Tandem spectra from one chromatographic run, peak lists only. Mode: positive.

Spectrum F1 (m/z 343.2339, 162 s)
55.935 5
57.070 11
74.097 100
80.079 5
224.830 11

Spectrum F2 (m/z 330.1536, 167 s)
74.097 11
85.070 5
218.170 6
225.093 12
330.154 100

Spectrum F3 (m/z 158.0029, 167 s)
72.081 5
78.998 10
97.008 37
106.992 23
113.060 4
125.003 100
148.018 4

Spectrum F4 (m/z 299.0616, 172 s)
200.130 6
202.186 5
211.085 7
223.086 28
224.837 16
249.102 12
267.112 100
299.062 28

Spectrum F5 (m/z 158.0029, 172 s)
72.081 5
78.998 8
97.008 36
106.992 21
113.060 4
125.003 100
148.019 4

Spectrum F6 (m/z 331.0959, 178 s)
84.960 11
206.214 6
226.793 6
260.299 6
285.089 8
303.101 100
321.112 58

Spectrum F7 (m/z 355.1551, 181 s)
73.047 7
91.058 15
95.038 5
180.197 5
224.146 14
275.065 6
284.118 6
285.007 9
300.781 5
312.111 6
355.155 100

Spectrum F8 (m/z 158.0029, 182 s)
72.081 4
78.998 11
97.008 37
106.992 23
113.060 4
125.003 100
148.018 3

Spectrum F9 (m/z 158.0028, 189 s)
72.081 4
78.998 8
97.008 35
106.992 22
113.060 4
125.003 100
148.019 3

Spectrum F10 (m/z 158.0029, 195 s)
72.081 5
78.998 9
97.008 34
106.992 22
113.060 4
125.003 100
148.019 4

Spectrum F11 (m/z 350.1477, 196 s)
74.097 12
205.095 100
218.942 34
303.327 9

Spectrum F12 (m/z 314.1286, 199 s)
57.077 5
98.070 4
144.099 5
181.075 16
182.084 100
224.823 7
224.843 7
314.127 57

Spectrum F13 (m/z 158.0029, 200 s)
72.081 4
78.998 9
97.008 35
106.992 22
113.060 4
125.003 100
148.018 4

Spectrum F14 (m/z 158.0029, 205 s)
72.081 5
78.998 8
97.008 37
106.992 25
113.060 5
125.003 100
148.018 4

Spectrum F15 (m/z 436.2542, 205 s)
57.070 11
74.097 100
141.010 3
219.062 11
219.089 15
264.068 4
285.029 4
303.329 5
375.431 3

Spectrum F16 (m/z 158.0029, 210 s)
72.081 5
78.998 8
97.008 36
106.992 25
113.060 4
125.003 100
148.018 4

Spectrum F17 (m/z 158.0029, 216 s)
72.081 4
78.998 8
97.008 38
106.992 26
113.060 5
125.003 100
148.018 4

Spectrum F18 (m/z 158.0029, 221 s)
72.081 4
78.998 9
97.008 39
106.992 22
113.060 4
125.003 100
148.018 4

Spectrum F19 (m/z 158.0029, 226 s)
72.081 4
78.998 9
97.008 36
106.992 22
113.060 4
125.003 100
148.018 4

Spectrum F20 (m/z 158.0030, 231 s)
72.081 4
78.997 10
97.008 37
106.992 21
113.060 4
125.003 100
148.018 4

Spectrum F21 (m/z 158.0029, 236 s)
72.081 5
78.998 9
97.008 39
106.992 24
113.060 5
125.003 100
148.018 5

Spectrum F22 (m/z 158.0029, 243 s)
72.081 5
78.998 10
97.008 33
106.992 21
113.060 5
125.003 100
148.018 4

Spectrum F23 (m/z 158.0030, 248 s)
72.081 4
78.998 9
97.008 36
106.992 23
113.060 4
125.003 100
148.019 4

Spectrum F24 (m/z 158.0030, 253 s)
72.081 5
78.997 8
97.008 34
106.992 22
113.060 5
125.003 100
148.019 4

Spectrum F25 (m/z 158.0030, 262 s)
57.070 7
72.081 5
78.998 8
97.008 34
102.092 17
106.992 21
113.060 4
125.003 100
148.018 4

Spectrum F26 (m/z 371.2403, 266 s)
69.070 5
70.037 6
70.066 8
74.949 6
91.058 9
224.807 11
294.322 6
329.191 13
371.240 100

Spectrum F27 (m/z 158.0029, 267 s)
57.071 3
72.081 6
78.998 9
97.008 35
102.092 6
106.992 20
113.060 4
125.003 100
148.018 5

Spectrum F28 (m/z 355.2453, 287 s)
91.058 12
156.949 5
157.975 5
285.008 7
355.244 100

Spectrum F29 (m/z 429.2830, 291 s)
91.058 11
202.137 6
219.811 40
387.234 14
429.281 100

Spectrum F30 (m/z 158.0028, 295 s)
72.081 6
78.997 9
97.008 37
102.091 3
106.992 21
113.060 6
125.003 100
148.019 4

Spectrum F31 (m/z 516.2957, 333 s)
57.070 10
74.097 100
84.115 2
119.086 18

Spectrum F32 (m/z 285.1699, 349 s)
153.003 8
155.019 21
171.014 100
194.030 3
221.102 6
237.097 18

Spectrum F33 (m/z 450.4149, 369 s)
57.071 8
74.097 100
219.055 22
219.082 14

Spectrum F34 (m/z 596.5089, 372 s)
51.925 4
56.929 4
57.071 10
74.097 100
82.101 4
218.225 20
218.253 24
303.336 7

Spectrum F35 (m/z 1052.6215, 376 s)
116.955 7
121.149 5
137.059 5
209.835 5
275.133 8
286.114 11
355.122 13
365.252 17
380.193 5
387.233 7
397.220 6
446.200 7
453.242 11
498.264 9
524.283 6
684.467 12
706.433 7
715.395 8
724.456 20
1016.594 7
1034.599 26
1052.623 100

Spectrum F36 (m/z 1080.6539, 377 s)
120.069 5
176.066 4
269.086 4
286.113 14
289.149 13
304.123 5
365.252 18
369.139 18
387.233 4
453.244 11
476.283 5
498.265 13
698.482 16
711.403 6
716.493 6
720.464 4
729.413 6
738.474 28
764.491 4
1044.632 6
1062.642 29
1080.653 100

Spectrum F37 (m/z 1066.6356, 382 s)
221.259 19
286.113 10
304.125 7
355.120 7
355.900 6
365.251 18
365.881 6
453.246 7
498.262 12
578.108 5
698.477 11
724.465 7
738.472 18
855.604 7
1048.632 27
1066.637 100

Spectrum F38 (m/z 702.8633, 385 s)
90.977 76
158.964 67
181.005 4
226.951 100
226.976 7
306.079 4
373.048 4

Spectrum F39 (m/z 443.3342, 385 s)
90.977 4
159.123 3
230.922 3
303.323 7
318.119 3
364.927 3
443.335 100

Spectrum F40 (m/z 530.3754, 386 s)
57.070 11
74.097 100
220.747 12
289.099 4
345.161 17
401.223 33
457.285 7

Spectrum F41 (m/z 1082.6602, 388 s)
176.066 5
185.947 4
269.088 5
286.113 5
287.118 5
299.086 4
354.364 4
365.248 6
366.258 7
375.231 5
430.971 4
466.525 5
499.266 5
700.491 5
731.408 5
732.568 5
739.465 6
740.483 8
894.049 5
1064.653 26
1082.660 100

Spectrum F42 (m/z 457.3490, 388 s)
74.097 12
184.889 15
209.212 6
224.861 10
224.885 10
252.875 6
457.350 100

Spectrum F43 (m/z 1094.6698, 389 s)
176.066 5
286.114 16
289.151 10
299.197 4
303.310 5
303.350 6
304.124 5
365.252 18
369.138 21
387.236 5
453.248 11
476.287 7
498.269 10
524.280 4
712.491 18
729.414 7
730.510 7
734.478 6
752.492 27
1058.650 6
1076.653 29
1094.670 100

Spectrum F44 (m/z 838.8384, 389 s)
77.946 4
90.977 46
100.932 4
141.944 4
158.964 45
201.214 5
224.878 12
226.951 100
294.936 5
362.925 17
430.913 5

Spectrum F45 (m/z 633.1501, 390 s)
217.764 6
217.789 31
296.142 4
303.325 6
633.150 100

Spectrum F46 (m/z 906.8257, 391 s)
90.977 33
158.964 47
183.224 5
222.767 5
224.879 11
226.951 100
322.833 5
342.107 5
362.927 20
377.873 5
430.916 8

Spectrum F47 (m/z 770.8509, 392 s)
90.977 64
158.964 56
201.872 3
218.990 22
226.951 100
226.976 5
246.008 4
262.898 3
294.938 5
303.328 5
335.245 3
362.925 9
617.948 4

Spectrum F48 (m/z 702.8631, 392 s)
90.977 76
158.964 63
220.282 15
226.951 100
303.333 3
362.925 6
528.372 3
545.253 3
559.100 3

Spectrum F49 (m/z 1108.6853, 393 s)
176.066 5
218.904 6
269.088 3
286.113 11
289.149 9
304.125 4
365.252 16
369.139 17
375.238 4
387.235 4
453.245 9
476.284 6
498.266 10
711.406 6
726.513 14
729.412 6
744.527 4
748.490 5
766.506 22
1072.663 5
1090.676 25
1108.685 100

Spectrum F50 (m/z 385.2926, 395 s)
53.966 5
56.002 6
94.899 5
314.811 6
385.293 100

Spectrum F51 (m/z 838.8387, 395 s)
90.977 46
158.964 52
222.044 4
226.927 5
226.952 100
303.337 10
362.928 18
430.914 4
656.935 4

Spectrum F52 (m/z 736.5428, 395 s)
57.071 11
74.097 100
158.965 5
223.242 4
226.953 6
298.199 4
303.312 12
439.201 6
461.683 5
495.259 7
551.328 7
613.351 4

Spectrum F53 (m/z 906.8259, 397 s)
75.908 4
88.045 4
90.977 45
158.964 45
218.273 18
226.951 100
294.937 5
303.337 8
362.925 16
383.779 5
430.914 8
500.365 4

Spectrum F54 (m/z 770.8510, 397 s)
90.977 58
158.964 61
169.792 2
220.131 4
220.157 11
226.951 100
303.335 3
349.880 3
362.925 10
492.787 3
558.448 2

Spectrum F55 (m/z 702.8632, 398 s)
90.977 68
158.964 58
220.267 6
226.951 100
294.936 2
362.924 5

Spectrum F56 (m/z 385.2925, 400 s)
182.113 5
303.336 9
310.207 5
385.293 100

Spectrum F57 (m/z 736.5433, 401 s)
57.071 11
59.931 3
74.097 100
303.349 5
310.333 4
344.141 5
408.043 4
439.202 6
495.265 9
551.328 5
607.387 5

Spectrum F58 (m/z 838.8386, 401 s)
90.977 46
158.964 45
217.864 19
217.892 13
226.926 6
226.951 100
303.316 5
327.989 3
362.926 16
430.913 4
533.549 4
583.477 4
748.128 3
828.447 3

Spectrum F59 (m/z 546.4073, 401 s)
57.071 11
60.045 2
74.097 100
80.948 6
90.977 5
216.922 4
249.066 3
305.130 8
361.193 19
417.256 7
473.318 3
528.474 3
546.406 2

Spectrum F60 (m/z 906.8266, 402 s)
90.977 51
109.065 4
158.964 49
221.029 9
221.054 14
222.215 4
226.951 100
294.939 9
362.925 21
382.176 4
411.157 4
430.915 9
584.560 4

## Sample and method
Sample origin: Bacillus subtilis
MS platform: Q Exactive HF
Preparation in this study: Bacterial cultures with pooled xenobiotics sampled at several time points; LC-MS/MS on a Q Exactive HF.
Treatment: control (no xenobiotics)
Method: Q Exactive HF
Time: time point 4
Project: 20220524 ChemProp2 Xenobiotic Metabolism Experiment 2
